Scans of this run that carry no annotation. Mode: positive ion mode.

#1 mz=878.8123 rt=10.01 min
       MZ   rel_int
   74.098        22
   88.114        47
  102.129       339
  576.509        22
  577.529        21
  578.521        17
  579.539        14
  591.531        20
  598.483        17
  599.495        16
  605.508        17
  624.500        20
  875.925        14
  875.997        15
  878.809       999

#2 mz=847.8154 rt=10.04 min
       MZ   rel_int
  263.237        49
  547.471       556
  548.474       849
  549.486       684
  550.489       999
  573.487       451
  574.490       810
  575.502       521
  576.504       896
  601.518       336
  602.521       734
  604.537       103
  812.719        54
  830.730       331

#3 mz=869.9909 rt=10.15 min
       MZ   rel_int
  264.267       565
  265.270       433
  312.247       201
  523.474       832
  524.474       659
  548.476       521
  549.495       255
  571.467       493
  572.478       234
  572.593       182
  573.487       819
  574.494       547
  575.506       378
  585.577       197
  586.596       184
  587.504       395
  587.597       434
  595.473       451
  596.479       530
  597.488       544
  598.494       345
  599.508       266
  601.510       466
  602.526       160
  613.616       551
  624.512       584
  852.681       285
  852.720       999

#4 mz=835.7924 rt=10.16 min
       MZ   rel_int
  535.472       438
  536.473       748
  537.485       395
  538.490       674
  547.469       112
  548.475       203
  549.486       176
  550.491       364
  561.488       439
  562.490       962
  563.503       277
  564.506       576
  575.501       418
  576.503       999
  578.524        95
  589.521       124
  590.523       313
  603.540        46
  604.535       102
  818.726        68

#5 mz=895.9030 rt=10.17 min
       MZ   rel_int
   88.117       138
   89.115       121
  116.144       176
  264.271        62
  311.235        68
  549.487       542
  549.510       180
  550.501       647
  573.493       483
  575.501       999
  575.613       123
  577.520       169
  577.544        61
  596.476       219
  597.483       219
  598.481       438
  599.506       973
  600.511       157
  601.520       459
  602.544        94
  613.618       253
  622.495       383
  623.495       160
  624.508        48
  855.737       150
  878.739       885

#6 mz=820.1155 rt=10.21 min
       MZ   rel_int
  263.231        88
  519.452        47
  520.432        71
  521.455       417
  522.462       183
  523.469       820
  545.456        42
  546.452        82
  547.469       999
  548.468        48
  548.490        45
  549.486       237
  573.494        56
  574.483       155
  575.498       879
  576.497        87
  577.509        62
  602.528        89
  603.530       242

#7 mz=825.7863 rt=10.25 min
       MZ   rel_int
  523.468       124
  524.475       382
  525.480       588
  526.481       408
  549.487        97
  550.490       507
  551.492       999
  552.497       866
  553.506       137
  554.515       109
  577.522        56
  578.524       241
  579.523       461
  580.529       435

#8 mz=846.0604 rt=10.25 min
       MZ   rel_int
  263.229        63
  337.271        53
  546.443        90
  546.468        90
  546.537        68
  546.571        90
  547.465       505
  548.477       671
  549.444        68
  549.488       680
  550.481       280
  551.494       204
  572.477        92
  573.483       999
  574.479       100
  574.503       100
  575.508       390
  576.492        93
  578.523       132
  599.502        71
  600.512       548
  601.505       103
  601.517       273
  601.529       253
  602.523       158
  811.694        83
  828.715       547
  829.724       511

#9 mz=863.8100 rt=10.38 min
       MZ   rel_int
  563.501       526
  564.505       999
  565.515        95
  566.522       130
  575.502        92
  576.506       215
  577.518       135
  578.521       251
  589.515       186
  590.520       409
  591.531        62
  592.539       112
  603.533       169
  604.538       327
  846.761        61

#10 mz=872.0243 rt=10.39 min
       MZ   rel_int
  261.228       153
  263.239        88
  264.272        75
  523.476       161
  550.489       102
  571.470        52
  571.493       149
  572.468       208
  573.486       695
  574.485       793
  575.502       560
  576.502       319
  576.516       221
  577.512       143
  589.521       145
  597.493       292
  598.484       511
  599.501       292
  600.492       326
  600.534       106
  601.529       133
  603.520        67
  615.629        54
  836.712        94
  853.724        95
  854.689        79
  854.730       999
  855.736       175

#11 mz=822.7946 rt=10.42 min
       MZ   rel_int
  521.455        56
  523.471       697
  549.486       999
  551.503       213
  577.518       600

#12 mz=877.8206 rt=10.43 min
       MZ   rel_int
  575.501        96
  576.505       372
  577.510       821
  578.516       999
  579.525       451
  580.527       322
  601.518        45
  602.520       248
  603.525       596
  604.530       631
  605.541       113
  606.542       104
  860.767       150

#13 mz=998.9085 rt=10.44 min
       MZ   rel_int
  116.144       999
  998.914       539

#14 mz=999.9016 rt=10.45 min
       MZ   rel_int
  116.144       999
  117.148       123
  999.909       691

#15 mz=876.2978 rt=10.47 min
       MZ   rel_int
  575.502       503
  576.506       999
  577.517       367
  578.521       668
  601.518       365
  602.522       826
  603.532        96
  604.536       174
  858.759       151

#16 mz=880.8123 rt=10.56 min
       MZ   rel_int
  577.516        26
  578.520        72
  579.523       174
  580.527       207
  581.530       121
  604.534        32
  605.540       102
  606.543       122
  607.546        76
  623.503        29
  863.788        15
  880.810       999

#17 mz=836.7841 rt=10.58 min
       MZ   rel_int
  535.469        52
  537.488       734
  549.489       213
  551.505       143
  563.503       999
  565.518        74
  577.518       557
  591.536       160

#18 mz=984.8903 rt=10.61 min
       MZ   rel_int
   88.113        22
  100.116        51
  102.131       155
  604.539        64
  984.882       999

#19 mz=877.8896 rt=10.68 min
       MZ   rel_int
  575.502        48
  576.506        89
  577.517       738
  578.520       999
  580.536        44
  603.533       504
  604.536       809
  606.552        42
  860.777        88

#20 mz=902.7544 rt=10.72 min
       MZ   rel_int
  575.501        47
  601.517       319
  603.531       999
  605.547       300
  629.548        75
  885.787       108

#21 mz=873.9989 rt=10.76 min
       MZ   rel_int
  573.483       220
  574.492       398
  575.503       632
  576.505       999
  577.518       114
  578.518       132
  589.520        69
  591.529       294
  599.497       285
  600.505       640
  601.518       163
  602.523       378
  603.528       152
  856.742       563

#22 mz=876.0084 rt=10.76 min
       MZ   rel_int
  575.501       463
  576.504       999
  577.517       412
  578.521       654
  601.517       370
  602.520       816
  603.535       101
  604.538       141
  858.760       163

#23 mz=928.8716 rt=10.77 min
       MZ   rel_int
  599.503       110
  601.519       575
  603.533       347
  605.549       117
  627.535       190
  629.549       999
  631.565       645
  655.564        80
  893.791        48
  911.805       325

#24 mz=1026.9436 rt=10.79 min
       MZ   rel_int
   88.114        44
  102.128        43
  116.143       513
  631.546        56
 1026.944       999

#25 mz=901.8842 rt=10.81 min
       MZ   rel_int
  601.517       466
  602.520       999
  603.532       307
  604.534       506
  884.774       233

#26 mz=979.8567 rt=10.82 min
       MZ   rel_int
  116.142       316
  117.146       104
  962.811       186
  979.852       999

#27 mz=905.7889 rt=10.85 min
       MZ   rel_int
  576.505        43
  577.518        73
  578.522       126
  603.532       512
  604.536       760
  605.548       715
  606.551       999
  607.565        51
  608.568        95
  631.565        57
  632.568       175
  888.809        77

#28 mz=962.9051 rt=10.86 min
       MZ   rel_int
   74.099        13
   88.114        55
  102.130       152
  577.524        16
  617.596        11
  945.846         7
  962.901       999

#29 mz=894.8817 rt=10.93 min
       MZ   rel_int
  564.507        59
  565.510        82
  577.520        89
  578.523       243
  579.525       362
  580.535        75
  581.538        80
  591.532       215
  592.537       727
  593.544       999
  594.554       724
  595.557       795
  597.483        43
  605.549       139
  606.553       562
  607.556       667
  609.569        44
  619.566        94
  620.571       378
  621.573       513
  635.586        57
  649.607        51

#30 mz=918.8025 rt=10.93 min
       MZ   rel_int
  575.503       132
  577.519        75
  589.518       105
  591.534       168
  603.534       503
  605.549       394
  617.550       467
  619.564       999
  621.581       214
  631.565       177
  633.582        66
  645.581       198
  647.597        49
  901.819        61

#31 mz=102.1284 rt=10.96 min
       MZ   rel_int
   58.069       218
   60.048       216
   60.083       122
   72.083        41
   74.099       138
  102.129       999

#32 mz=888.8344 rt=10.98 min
       MZ   rel_int
  589.552       935
  591.568       747
  601.515       239
  603.528       109
  615.571        50
  617.583        65
  871.808       182
  888.825       999

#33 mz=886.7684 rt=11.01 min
       MZ   rel_int
  551.503       109
  551.534        41
  561.501       104
  573.496        42
  577.512       171
  587.495       402
  587.518       243
  587.588        42
  588.502        42
  589.485        69
  589.515       999
  599.498       162
  599.524        64
  601.513       943
  603.514       229
  604.536        72
  615.515        43
  629.546       194
  851.722        68
  851.761        51
  869.701        83
  869.728       194
  869.758       254
  869.789       112
  883.927        87

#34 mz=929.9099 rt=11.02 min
       MZ   rel_int
  601.519       246
  602.525       430
  603.532       174
  604.536       320
  605.553        49
  606.549        44
  627.534        46
  628.537        93
  629.547       411
  630.553       999
  631.562       257
  632.568       570
  656.573        53
  912.805       295

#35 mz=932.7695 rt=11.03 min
       MZ   rel_int
  547.472        44
  575.503       284
  577.519        94
  603.532       717
  605.548       391
  631.564       524
  633.579       999
  635.596       372
  659.596       328
  661.612        93
  915.835        87

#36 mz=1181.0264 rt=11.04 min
       MZ   rel_int
  599.499       114
  601.517       403
  603.533       196
  881.756       338
  883.772       217
  909.788        19
 1164.010        52
 1181.036       999

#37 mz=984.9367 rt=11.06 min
       MZ   rel_int
  599.502       490
  601.517       639
  603.533       131
  627.533       100
  629.550        58
  657.581        53
  659.598        78
  661.612        68
  683.596        57
  685.611       824
  687.626       999
  689.643        84
  711.628        46
  949.856        64
  967.866       554

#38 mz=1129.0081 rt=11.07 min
       MZ   rel_int
  547.472        41
  549.489        74
  551.501        39
  573.488       176
  575.503       289
  577.519       170
  599.503       159
  601.519       191
  603.534        75
  829.729       134
  831.742        24
  837.733        31
  855.743       593
  857.758        62
  883.771        44
 1111.975        54
 1129.007       999

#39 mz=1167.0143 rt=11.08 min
       MZ   rel_int
  573.487        17
  575.509        22
  577.519        29
  585.488        31
  587.500        49
  589.518        43
  591.530        24
  597.489        15
  599.505        62
  601.517        73
  601.552         8
  603.533        42
  604.545        11
  605.524        14
  611.502        16
  613.525        43
  615.547        12
  867.744       200
  869.757       165
  871.785        17
  879.751        41
  881.747        33
  893.754       114
  895.765        15
  921.810        14
 1149.984        25
 1150.033        19
 1167.018       999

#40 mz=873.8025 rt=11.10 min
       MZ   rel_int
  573.484       208
  574.490       389
  575.502       534
  576.504       999
  577.516        72
  578.519       138
  591.568       139
  599.502       231
  600.505       604
  601.517       138
  602.522       285
  838.735        57
  856.744       446

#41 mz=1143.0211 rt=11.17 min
       MZ   rel_int
  563.500        26
  565.524        26
  573.486        20
  575.497        72
  577.499        16
  577.520        39
  587.507       107
  589.518        90
  591.533        38
  599.504        42
  601.519        74
  603.536        54
  613.515        42
  615.530        41
  841.714        25
  843.734       100
  845.744        20
  855.735        32
  869.753       396
  871.764        30
  883.763        23
 1125.990        24
 1143.023       999

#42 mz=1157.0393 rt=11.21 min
       MZ   rel_int
  575.500       267
  577.516       386
  601.515       534
  603.531       358
  605.546        42
  839.740        28
  857.754       380
  859.770        39
  883.768       267
  885.785        34
 1140.010        86
 1157.034       999

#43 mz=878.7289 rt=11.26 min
       MZ   rel_int
  577.518       673
  578.522       655
  579.529       999
  603.534       107
  604.537       377
  605.545       887
  861.787        41

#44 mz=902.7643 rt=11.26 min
       MZ   rel_int
  601.517       204
  602.521        89
  603.531       999
  604.537        45
  605.545       196
  629.549        42
  885.782        93

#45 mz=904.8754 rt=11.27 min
       MZ   rel_int
  577.517       116
  602.520        44
  603.532       651
  604.538       355
  605.545       999
  606.552        44
  607.559        86
  631.564       137
  887.798        71

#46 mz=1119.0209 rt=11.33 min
       MZ   rel_int
  313.279         9
  523.480        12
  537.490        26
  547.483        10
  549.485        30
  551.501       149
  561.490        46
  563.501        90
  565.515       118
  575.502        68
  577.520       119
  578.528         9
  579.531        44
  589.516       137
  591.535        41
  593.544        11
  603.540        49
  605.532        13
  605.560        11
  617.535         9
  817.719        26
  819.731        13
  831.750        11
  845.761        72
  862.803        10
 1101.978        13
 1102.018        10
 1119.018       999

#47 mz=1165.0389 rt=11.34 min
       MZ   rel_int
  262.253        51
  575.504        45
  584.569        42
  599.501       391
  601.517       637
  603.534       141
  610.590        42
  625.519        75
  627.531        55
  781.733        67
  864.813       217
  865.817       677
  866.832       298
  867.831       999
  869.871        41
  881.758       124
  890.835        47
  891.832       216
  892.849       110
  893.853       405
 1147.073        41
 1148.074       782

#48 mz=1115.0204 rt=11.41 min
       MZ   rel_int
  533.492        29
  537.528        25
  549.484       175
  559.493        27
  561.513        57
  563.537        60
  575.503       241
  577.515       143
  589.560        71
  603.527       100
  814.791        65
  815.760        65
  815.799       128
  832.801        25
  840.755        36
  841.723        31
  841.760        87
  841.817        25
  843.730        36
  843.821        40
  869.763        33
  869.854        28
 1097.065        33
 1098.053       605
 1115.013       999

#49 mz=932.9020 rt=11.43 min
       MZ   rel_int
  577.516        76
  603.533       393
  604.541        98
  605.548       316
  631.564       314
  632.567       197
  633.580       999
  635.594        85
  659.603       112
  673.653        46

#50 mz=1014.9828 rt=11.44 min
       MZ   rel_int
  601.518        60
  603.533       536
  605.550        51
  629.549       156
  631.565       128
  659.596        41
  685.613        41
  687.627       181
  689.643        99
  713.642       115
  715.658       999
  717.674       187
  997.913       122

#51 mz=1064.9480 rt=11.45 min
       MZ   rel_int
  341.288         8
  453.433         8
  509.504         9
  553.518         6
  563.538         6
  564.548         9
  603.539        21
  629.540        14
  631.571        13
  651.533        64
  679.561        31
  687.606         6
  689.640        43
  713.648        17
  715.660       102
  717.674        41
  743.664         6
  743.694        11
  765.666        33
  765.692        24
  767.689        47
  878.792         6
 1014.929         7
 1029.904        17
 1047.921       120
 1064.954       999

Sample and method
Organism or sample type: Homo sapiens
Dose: 1 uM
Method: positive ion mode
Material: white adipose tissue
Time: 7 days
Data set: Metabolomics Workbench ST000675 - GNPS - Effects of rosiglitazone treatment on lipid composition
